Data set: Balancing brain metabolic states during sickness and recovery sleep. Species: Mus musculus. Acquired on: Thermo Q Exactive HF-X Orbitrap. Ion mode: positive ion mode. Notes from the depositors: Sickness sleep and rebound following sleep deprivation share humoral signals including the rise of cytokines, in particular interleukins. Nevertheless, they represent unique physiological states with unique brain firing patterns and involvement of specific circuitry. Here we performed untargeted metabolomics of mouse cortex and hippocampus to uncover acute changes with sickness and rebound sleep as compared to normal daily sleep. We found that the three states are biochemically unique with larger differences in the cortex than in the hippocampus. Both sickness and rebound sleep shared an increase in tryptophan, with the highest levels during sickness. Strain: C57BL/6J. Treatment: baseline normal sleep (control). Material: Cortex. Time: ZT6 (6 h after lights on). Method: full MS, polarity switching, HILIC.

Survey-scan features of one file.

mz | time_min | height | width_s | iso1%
623.0309 | 10.25 | 2.8e5 | 9 | -
469.0492 | 10.25 | 2.6e5 | 10 | -
223.0746 | 10.27 | 4.5e6 | 9 | 7
256.9275 | 10.27 | 1.1e6 | 21 | -
268.1024 | 10.27 | 7.3e5 | 9 | -
122.0812 | 10.28 | 2.9e6 | 7 | -
358.8756 | 10.30 | 3.4e5 | 17 | -
191.0662 | 10.32 | 8.9e5 | 9 | -
278.9094 | 10.32 | 3.1e5 | 19 | -
194.0845 | 10.34 | 4.4e6 | 18 | -
165.0880 | 10.34 | 2.5e6 | 26 | -
243.0263 | 10.34 | 7.9e5 | 15 | -
219.0053 | 10.34 | 3.9e5 | 8 | -
127.0753 | 10.34 | 3.0e5 | 88 | -
237.0157 | 10.34 | 2.5e5 | 8 | -
122.0811 | 10.36 | 3.2e6 | 34 | -
176.9616 | 10.40 | 1.7e6 | 21 | -
303.0473 | 10.40 | 7.6e5 | 9 | -
316.9039 | 10.40 | 6.2e5 | 28 | -
502.9856 | 10.42 | 5.2e5 | 9 | -
665.0385 | 10.42 | 3.5e5 | 9 | -
193.9881 | 10.42 | 2.7e5 | 18 | -
584.0882 | 10.44 | 2.0e6 | 8 | 19
580.9728 | 10.44 | 9.9e5 | 8 | 13
589.0436 | 10.44 | 8.7e5 | 8 | 15
97.0284 | 10.44 | 7.2e5 | 9 | -
426.9909 | 10.44 | 7.0e5 | 10 | -
291.1296 | 10.49 | 1.8e6 | 8 | 11
212.0901 | 10.51 | 6.3e5 | 8 | -
529.9846 | 10.51 | 4.1e5 | 9 | -
508.0027 | 10.53 | 5.0e6 | 9 | 10
124.0869 | 10.53 | 2.6e6 | 6 | -
190.0498 | 10.53 | 6.5e5 | 99 | -
212.1215 | 10.53 | 3.7e5 | 19 | -
346.1258 | 10.53 | 3.4e5 | 8 | -
706.2256 | 10.53 | 2.7e5 | 7 | -
529.9721 | 10.53 | 2.6e5 | 8 | -
706.0820 | 10.53 | 2.6e5 | 22 | -
453.0837 | 10.53 | 2.6e5 | 9 | -
431.1020 | 10.55 | 5.4e6 | 9 | 10
427.0948 | 10.55 | 8.3e5 | 9 | 15
422.0355 | 10.55 | 8.0e5 | 14 | -
212.1201 | 10.55 | 4.6e5 | 26 | -
386.0468 | 10.57 | 2.2e6 | 9 | 11
727.1226 | 10.57 | 1.4e6 | 7 | 21
442.0422 | 10.57 | 4.3e5 | 9 | -
562.0106 | 10.57 | 4.2e5 | 10 | -
365.0622 | 10.57 | 3.7e5 | 8 | -
768.0667 | 10.57 | 3.7e5 | 8 | -
91.0147 | 10.57 | 2.8e5 | 9 | -
871.0604 | 10.57 | 2.6e5 | 7 | -
540.0289 | 10.59 | 1.3e6 | 10 | 12
522.0087 | 10.59 | 5.0e5 | 9 | -
538.0829 | 10.59 | 4.6e5 | 8 | -
402.0209 | 10.59 | 3.2e5 | 10 | -
581.9857 | 10.59 | 3.0e5 | 8 | -
239.1388 | 10.61 | 2.7e6 | 317 | -
124.0869 | 10.62 | 2.6e6 | 91 | -
212.0903 | 10.62 | 4.1e5 | 14 | -
744.0821 | 10.68 | 1.4e6 | 9 | 23
243.0740 | 10.68 | 9.9e5 | 11 | -
242.6419 | 10.68 | 6.8e5 | 11 | 23
193.9978 | 10.70 | 4.3e6 | 27 | -
261.0369 | 10.70 | 3.2e6 | 9 | 6
278.0634 | 10.70 | 1.7e6 | 8 | -
283.0187 | 10.70 | 1.7e6 | 8 | -
225.0158 | 10.70 | 1.3e6 | 8 | -
127.0390 | 10.70 | 1.1e6 | 8 | -
372.5448 | 10.70 | 7.8e5 | 9 | -
207.0053 | 10.70 | 5.3e5 | 8 | -
234.0770 | 10.70 | 4.5e5 | 33 | -
521.0664 | 10.70 | 2.9e5 | 6 | -
205.0026 | 10.72 | 4.8e5 | 7 | -
458.9825 | 10.72 | 3.2e5 | 7 | -
205.1183 | 10.72 | 3.1e5 | 7 | -
375.1143 | 10.72 | 2.7e5 | 7 | -
194.0846 | 10.74 | 4.0e6 | 8 | -
327.0796 | 10.74 | 2.6e6 | 5 | -
263.0872 | 10.74 | 1.4e6 | 7 | -
437.0006 | 10.74 | 1.1e6 | 8 | -
177.0546 | 10.74 | 8.6e5 | 91 | -
236.9379 | 10.74 | 3.9e5 | 10 | -
253.9644 | 10.74 | 2.7e5 | 10 | -
130.0499 | 10.76 | 4.3e6 | 19 | -
198.9532 | 10.76 | 3.6e6 | 10 | -
552.8444 | 10.76 | 2.0e6 | 4 | -
374.9166 | 10.76 | 1.4e6 | 6 | -
408.1610 | 10.76 | 8.9e5 | 6 | -
394.8913 | 10.76 | 7.1e5 | 5 | -
254.9483 | 10.76 | 4.4e5 | 9 | -
404.0251 | 10.76 | 4.2e5 | 6 | -
157.1223 | 10.76 | 3.7e5 | 106 | -
214.9271 | 10.76 | 3.1e5 | 6 | -
128.1070 | 10.78 | 3.0e6 | 58 | -
84.0444 | 10.78 | 2.1e6 | 7 | -
287.0871 | 10.78 | 8.5e5 | 7 | -
102.0549 | 10.78 | 7.9e5 | 7 | -
550.8807 | 10.78 | 6.6e5 | 7 | -
709.6473 | 10.78 | 3.8e5 | 9 | -
828.0870 | 10.78 | 3.5e5 | 8 | 82
76.2730 | 10.78 | 3.2e5 | 6 | -
178.9753 | 10.79 | 5.1e6 | 3 | -
125.0709 | 10.79 | 1.6e6 | 169 | -
709.9336 | 10.79 | 1.2e6 | 9 | -
827.9208 | 10.79 | 5.0e5 | 8 | 82
621.0670 | 10.79 | 4.6e5 | 9 | -
710.0765 | 10.81 | 1.4e6 | 12 | -
95.9963 | 10.81 | 1.1e6 | 6 | -
621.1925 | 10.81 | 1.1e6 | 9 | 76
123.0402 | 10.81 | 4.5e5 | 25 | -
164.0668 | 10.81 | 3.4e5 | 17 | -
89.0597 | 10.81 | 2.7e5 | 21 | -
352.9141 | 10.83 | 1.1e6 | 12 | -
187.0002 | 10.83 | 8.9e5 | 8 | -
417.9281 | 10.83 | 5.6e5 | 8 | -
414.8485 | 10.83 | 3.9e5 | 8 | -
78.9936 | 10.83 | 2.7e5 | 8 | -
550.8681 | 10.85 | 3.5e6 | 13 | 18
239.9669 | 10.85 | 1.8e6 | 14 | -
194.9948 | 10.85 | 1.8e6 | 16 | -
177.6577 | 10.85 | 7.6e5 | 9 | -
176.2886 | 10.85 | 7.5e5 | 9 | -
902.7956 | 10.85 | 7.3e5 | 10 | -
572.8146 | 10.85 | 7.2e5 | 7 | -
78.9940 | 10.85 | 6.5e5 | 8 | -
581.8100 | 10.85 | 5.3e5 | 12 | -
160.9648 | 10.85 | 3.8e5 | 9 | -
195.0011 | 10.87 | 4.8e6 | 16 | -
88.2331 | 10.87 | 4.1e6 | 13 | -
374.9042 | 10.87 | 3.1e6 | 12 | 14
415.9307 | 10.87 | 2.4e6 | 14 | -
621.4434 | 10.87 | 1.3e6 | 12 | -
241.1545 | 10.87 | 6.9e5 | 17 | -
132.2244 | 10.87 | 6.2e5 | 12 | -
315.9415 | 10.87 | 5.7e5 | 18 | -
78.3165 | 10.87 | 4.2e5 | 13 | -
251.0465 | 10.87 | 3.5e5 | 10 | -
643.4393 | 10.87 | 3.3e5 | 13 | -
140.9496 | 10.87 | 3.0e5 | 14 | -
193.9924 | 10.89 | 3.4e6 | 14 | -
193.9934 | 10.89 | 3.1e6 | 9 | -
194.0196 | 10.89 | 2.9e6 | 17 | -
95.9966 | 10.89 | 1.9e6 | 13 | -
257.9773 | 10.89 | 1.6e6 | 17 | -
545.9251 | 10.89 | 1.3e6 | 8 | -
710.2196 | 10.89 | 1.1e6 | 24 | -
392.9145 | 10.89 | 1.1e6 | 14 | -
132.2229 | 10.89 | 8.1e5 | 10 | -
721.8887 | 10.89 | 7.5e5 | 11 | -
617.9477 | 10.89 | 7.4e5 | 16 | -
97.0049 | 10.89 | 7.3e5 | 10 | -
220.0019 | 10.89 | 7.2e5 | 16 | -
194.0129 | 10.89 | 5.8e5 | 9 | -
212.1001 | 10.89 | 4.8e5 | 39 | -
171.1491 | 10.89 | 4.5e5 | 31 | -
351.0145 | 10.89 | 4.1e5 | 11 | -
218.0235 | 10.89 | 3.8e5 | 17 | -
618.1982 | 10.89 | 3.4e5 | 15 | -
238.9647 | 10.89 | 3.2e5 | 16 | -
352.8824 | 10.91 | 2.7e6 | 17 | -
219.0009 | 10.91 | 1.8e6 | 18 | -
194.9817 | 10.91 | 1.7e6 | 17 | -
194.0211 | 10.91 | 1.2e6 | 13 | -
726.8314 | 10.91 | 1.2e6 | 12 | -
282.9910 | 10.91 | 1.1e6 | 13 | -
618.0721 | 10.91 | 9.2e5 | 7 | -
735.2139 | 10.91 | 7.6e5 | 9 | -
238.0377 | 10.91 | 5.9e5 | 7 | -
779.4262 | 10.91 | 4.7e5 | 13 | -
161.0961 | 10.91 | 4.6e5 | 31 | -
897.8533 | 10.91 | 3.7e5 | 17 | -
158.9556 | 10.91 | 3.6e5 | 11 | -
78.3171 | 10.91 | 3.4e5 | 11 | -
80.9730 | 10.91 | 3.3e5 | 14 | -
111.0440 | 10.91 | 2.6e5 | 12 | -
552.8564 | 10.92 | 2.0e6 | 13 | -
140.0107 | 10.92 | 1.7e6 | 16 | -
352.9513 | 10.92 | 1.6e6 | 11 | -
194.0045 | 10.92 | 1.3e6 | 14 | -
393.9195 | 10.92 | 1.1e6 | 19 | -
714.9758 | 10.92 | 9.9e5 | 11 | -
728.8208 | 10.92 | 6.7e5 | 13 | -
352.9713 | 10.92 | 6.5e5 | 16 | -
193.9818 | 10.92 | 5.4e5 | 21 | -
352.8970 | 10.92 | 5.4e5 | 19 | -
352.9077 | 10.92 | 4.2e5 | 19 | -
307.0829 | 10.94 | 4.7e6 | 8 | 19
376.8928 | 10.94 | 2.3e6 | 23 | -
709.7898 | 10.94 | 1.3e6 | 7 | -
714.5574 | 10.94 | 8.7e5 | 10 | -
176.9810 | 10.94 | 8.4e5 | 20 | -
710.5052 | 10.94 | 7.7e5 | 14 | -
308.0805 | 10.94 | 4.4e5 | 8 | -
165.0880 | 10.94 | 3.6e5 | 30 | -
613.1585 | 10.96 | 1.1e6 | 7 | -
281.9941 | 10.96 | 7.9e5 | 19 | -
410.9457 | 10.96 | 4.8e5 | 11 | -
314.9438 | 10.96 | 4.6e5 | 14 | -
416.9320 | 10.96 | 3.7e5 | 13 | -
196.0803 | 10.96 | 3.1e5 | 13 | -
89.0709 | 10.96 | 2.6e5 | 58 | -
714.8084 | 10.98 | 1.4e6 | 14 | -
352.9565 | 10.98 | 7.1e5 | 11 | -
621.3178 | 11.00 | 1.2e6 | 14 | -
710.3634 | 11.00 | 9.0e5 | 11 | -
111.0804 | 11.00 | 3.6e5 | 41 | -
594.8252 | 11.00 | 3.2e5 | 7 | -
621.4430 | 11.02 | 1.1e6 | 10 | -
621.5679 | 11.02 | 8.4e5 | 7 | -
177.0142 | 11.02 | 5.7e5 | 17 | -
212.0886 | 11.02 | 4.3e5 | 4 | -
779.3353 | 11.02 | 4.1e5 | 9 | -
779.6985 | 11.04 | 8.3e5 | 16 | -
352.8846 | 11.04 | 8.0e5 | 11 | -
610.1838 | 11.04 | 3.8e5 | 21 | -
119.0855 | 11.04 | 3.1e5 | 69 | -
714.5580 | 11.05 | 1.5e6 | 19 | -
259.9662 | 11.05 | 5.1e5 | 51 | -
126.1026 | 11.05 | 4.6e5 | 14 | -
779.8823 | 11.05 | 3.5e5 | 29 | -
109.0760 | 11.05 | 2.8e5 | 11 | -
828.2546 | 11.07 | 4.2e5 | 21 | 92
176.9673 | 11.09 | 4.7e6 | 8 | -
260.1966 | 11.09 | 2.0e6 | 11 | 14
612.6932 | 11.09 | 8.5e5 | 7 | -
612.9092 | 11.09 | 7.0e5 | 6 | -
263.0871 | 11.09 | 7.0e5 | 9 | -
621.6939 | 11.09 | 6.1e5 | 10 | -
612.6221 | 11.09 | 5.1e5 | 10 | -
779.6085 | 11.09 | 5.1e5 | 21 | -
355.0185 | 11.09 | 2.8e5 | 8 | -
245.0769 | 11.09 | 2.7e5 | 6 | -
135.1015 | 11.11 | 3.0e6 | 91 | -
104.1069 | 11.11 | 2.7e6 | 4 | -
176.9913 | 11.11 | 2.6e6 | 6 | -
714.4741 | 11.11 | 9.3e5 | 19 | -
660.0555 | 11.11 | 4.7e5 | 14 | -
103.0614 | 11.11 | 4.5e5 | 11 | -
249.0716 | 11.11 | 2.6e5 | 6 | -
207.1240 | 11.13 | 3.6e5 | 25 | -
98.9841 | 11.15 | 4.2e6 | 6 | -
176.9528 | 11.15 | 3.5e6 | 6 | -
176.9587 | 11.15 | 6.7e5 | 17 | -
74.0964 | 11.17 | 8.0e5 | 57 | -
619.0661 | 11.17 | 2.5e5 | 10 | -
621.3188 | 11.18 | 1.0e6 | 8 | -
659.9020 | 11.18 | 6.0e5 | 22 | -
235.9662 | 11.18 | 5.9e5 | 291 | -
176.9516 | 11.20 | 2.8e6 | 7 | -
205.1546 | 11.20 | 8.9e5 | 9 | -
660.1316 | 11.20 | 7.1e5 | 6 | -
188.1154 | 11.20 | 6.8e5 | 8 | -
709.6466 | 11.20 | 5.5e5 | 20 | -
828.0879 | 11.20 | 4.2e5 | 11 | -
612.8367 | 11.20 | 4.0e5 | 12 | -
193.9891 | 11.20 | 3.1e5 | 13 | -
618.0730 | 11.20 | 2.6e5 | 12 | -
714.6413 | 11.24 | 1.5e6 | 21 | -
659.8238 | 11.24 | 1.1e6 | 12 | -
114.0550 | 11.24 | 3.3e5 | 83 | -
857.2678 | 11.24 | 2.9e5 | 6 | -
120.0655 | 11.24 | 2.8e5 | 33 | -
714.3913 | 11.26 | 6.9e5 | 4 | 192
259.0211 | 11.26 | 5.1e5 | 9 | -
446.1194 | 11.26 | 4.5e5 | 27 | -
828.4237 | 11.26 | 2.7e5 | 12 | -
104.0988 | 11.28 | 1.4e6 | 7 | -
659.6700 | 11.28 | 1.1e6 | 9 | -
90.0913 | 11.28 | 7.2e5 | 13 | -
659.5151 | 11.28 | 3.7e5 | 17 | -
779.5179 | 11.30 | 1.2e6 | 4 | -
779.7907 | 11.30 | 1.1e6 | 9 | -
276.1956 | 11.30 | 6.3e5 | 299 | -
715.0590 | 11.30 | 6.2e5 | 8 | -
619.9950 | 11.30 | 4.0e5 | 7 | -
780.0636 | 11.30 | 3.4e5 | 8 | -
779.9738 | 11.30 | 3.3e5 | 8 | -
444.0311 | 11.31 | 1.8e6 | 8 | 11
176.9672 | 11.33 | 2.7e6 | 13 | -
212.0890 | 11.33 | 4.3e5 | 21 | -
354.9142 | 11.33 | 3.4e5 | 21 | -
621.8186 | 11.33 | 3.0e5 | 27 | -
195.9770 | 11.35 | 5.3e5 | 35 | -
612.7658 | 11.35 | 4.5e5 | 35 | -
251.0466 | 11.35 | 3.2e5 | 212 | -
176.2886 | 11.35 | 2.6e5 | 13 | -
148.0968 | 11.37 | 3.7e5 | 74 | -
193.9936 | 11.39 | 9.3e5 | 6 | -
659.9779 | 11.39 | 6.1e5 | 21 | -
212.1212 | 11.39 | 3.2e5 | 20 | -
735.5014 | 11.39 | 3.0e5 | 8 | -
176.9908 | 11.41 | 2.0e6 | 16 | -
618.1980 | 11.41 | 2.6e5 | 7 | -
659.7463 | 11.43 | 1.2e6 | 7 | -
779.3330 | 11.43 | 3.2e5 | 6 | -
621.3178 | 11.44 | 7.4e5 | 6 | -
129.0182 | 11.44 | 5.7e5 | 9 | -
193.1336 | 11.44 | 3.2e5 | 235 | -
612.8372 | 11.46 | 3.6e5 | 13 | -
139.0026 | 11.46 | 3.6e5 | 11 | -
265.1116 | 11.46 | 2.6e5 | 13 | -
714.8925 | 11.48 | 9.1e5 | 7 | -
147.0288 | 11.48 | 3.3e5 | 11 | -
779.7001 | 11.50 | 5.2e5 | 8 | -
414.8620 | 11.50 | 4.6e5 | 32 | -
122.0811 | 11.52 | 2.6e6 | 29 | -
212.0895 | 11.52 | 4.8e5 | 27 | -
127.0390 | 11.52 | 3.2e5 | 12 | -
618.0719 | 11.52 | 3.1e5 | 8 | -
132.1019 | 11.54 | 2.6e6 | 118 | -
614.7721 | 11.54 | 5.0e5 | 11 | -
341.0031 | 11.56 | 2.7e6 | 9 | 8
516.9670 | 11.56 | 1.2e6 | 9 | -
621.0672 | 11.56 | 3.1e5 | 18 | -
692.9308 | 11.58 | 4.8e5 | 9 | -
827.9204 | 11.58 | 2.6e5 | 9 | -
171.1128 | 11.59 | 2.8e6 | 20 | -
176.9672 | 11.59 | 1.6e6 | 29 | -
193.9930 | 11.59 | 6.4e5 | 61 | -
355.2840 | 11.59 | 3.3e5 | 72 | -
165.1134 | 11.59 | 2.8e5 | 96 | -
333.9403 | 11.61 | 7.2e5 | 9 | -
352.9245 | 11.61 | 6.7e5 | 23 | -
160.1080 | 11.61 | 2.6e5 | 16 | -
316.9138 | 11.63 | 5.3e5 | 8 | -
492.8776 | 11.63 | 2.7e5 | 9 | -
136.0216 | 11.65 | 1.3e6 | 571 | -
95.9966 | 11.65 | 4.2e5 | 11 | -
176.9532 | 11.67 | 1.3e6 | 6 | -
175.1442 | 11.67 | 6.4e5 | 11 | -
612.8375 | 11.67 | 3.5e5 | 9 | -
176.9901 | 11.69 | 1.5e6 | 16 | -
194.0844 | 11.71 | 3.9e6 | 8 | -
98.9841 | 11.72 | 2.1e6 | 11 | -
124.0968 | 11.72 | 1.8e6 | 147 | -
640.0446 | 11.72 | 3.3e5 | 7 | -
152.0706 | 11.72 | 2.8e5 | 29 | -
252.0723 | 11.72 | 2.8e5 | 7 | -
220.1820 | 11.74 | 3.2e5 | 20 | -
97.0648 | 11.74 | 2.8e5 | 32 | -
176.9912 | 11.76 | 1.2e6 | 7 | -
212.0901 | 11.76 | 4.0e5 | 8 | -
134.1175 | 11.76 | 3.8e5 | 15 | -
434.8804 | 11.76 | 3.8e5 | 24 | -
212.0894 | 11.78 | 4.9e5 | 28 | -
176.9532 | 11.80 | 1.1e6 | 6 | -
456.8497 | 11.82 | 2.9e5 | 20 | -
275.9431 | 11.84 | 6.0e5 | 21 | -
258.9166 | 11.84 | 4.3e5 | 20 | -
321.9125 | 11.86 | 8.4e5 | 21 | -
334.9241 | 11.86 | 4.1e5 | 71 | -
176.9783 | 11.87 | 5.0e5 | 7 | -
199.9872 | 11.89 | 3.3e6 | 8 | -
203.1502 | 11.89 | 1.6e6 | 13 | 9
176.9518 | 11.89 | 1.3e6 | 8 | -
193.9756 | 11.91 | 4.9e5 | 10 | -
406.1453 | 11.93 | 3.4e5 | 9 | -
176.9527 | 11.95 | 1.1e6 | 6 | -
212.0894 | 11.95 | 4.3e5 | 13 | -
523.9975 | 11.97 | 2.8e5 | 9 | -
122.0812 | 11.99 | 2.6e6 | 16 | -
128.1070 | 11.99 | 2.6e6 | 17 | -
98.9842 | 12.00 | 1.9e6 | 4 | -
341.0031 | 12.00 | 1.6e6 | 9 | 7
516.9671 | 12.00 | 5.8e5 | 8 | -
95.9966 | 12.00 | 3.8e5 | 19 | -
212.1200 | 12.00 | 3.5e5 | 13 | -
709.7902 | 12.00 | 2.7e5 | 10 | -
176.9903 | 12.02 | 1.1e6 | 13 | -
193.9933 | 12.02 | 5.8e5 | 55 | -
194.0197 | 12.02 | 4.6e5 | 13 | -
397.9203 | 12.02 | 3.9e5 | 56 | -
352.9886 | 12.02 | 3.5e5 | 13 | -
692.9309 | 12.02 | 3.4e5 | 8 | -
358.0296 | 12.02 | 3.2e5 | 8 | -
238.0238 | 12.02 | 2.6e5 | 16 | -
212.0903 | 12.04 | 4.9e5 | 27 | -
219.0009 | 12.06 | 4.0e5 | 47 | -
194.0845 | 12.10 | 4.0e6 | 12 | -
114.0662 | 12.10 | 2.2e6 | 19 | -
352.9239 | 12.10 | 6.2e5 | 47 | 13
510.8882 | 12.10 | 3.0e5 | 58 | -
176.9518 | 12.12 | 1.2e6 | 9 | -
212.0696 | 12.12 | 3.5e5 | 10 | -
164.1281 | 12.14 | 6.4e5 | 15 | -
352.8815 | 12.14 | 3.9e5 | 17 | -
176.9836 | 12.15 | 2.9e5 | 15 | -
135.1015 | 12.17 | 3.0e6 | 10 | -
176.9528 | 12.19 | 1.0e6 | 11 | -
119.0855 | 12.23 | 3.8e5 | 12 | -
84.0808 | 12.23 | 2.6e5 | 11 | -
98.9841 | 12.25 | 1.9e6 | 17 | -
176.9900 | 12.25 | 1.0e6 | 25 | -
194.0195 | 12.25 | 3.9e5 | 54 | -
100.1120 | 12.27 | 1.6e6 | 8 | -
130.0862 | 12.27 | 7.2e5 | 17 | -
102.0913 | 12.27 | 6.1e5 | 38 | -
352.9884 | 12.27 | 3.6e5 | 58 | -
95.9965 | 12.28 | 2.6e5 | 7 | -
194.0844 | 12.30 | 3.9e6 | 8 | -
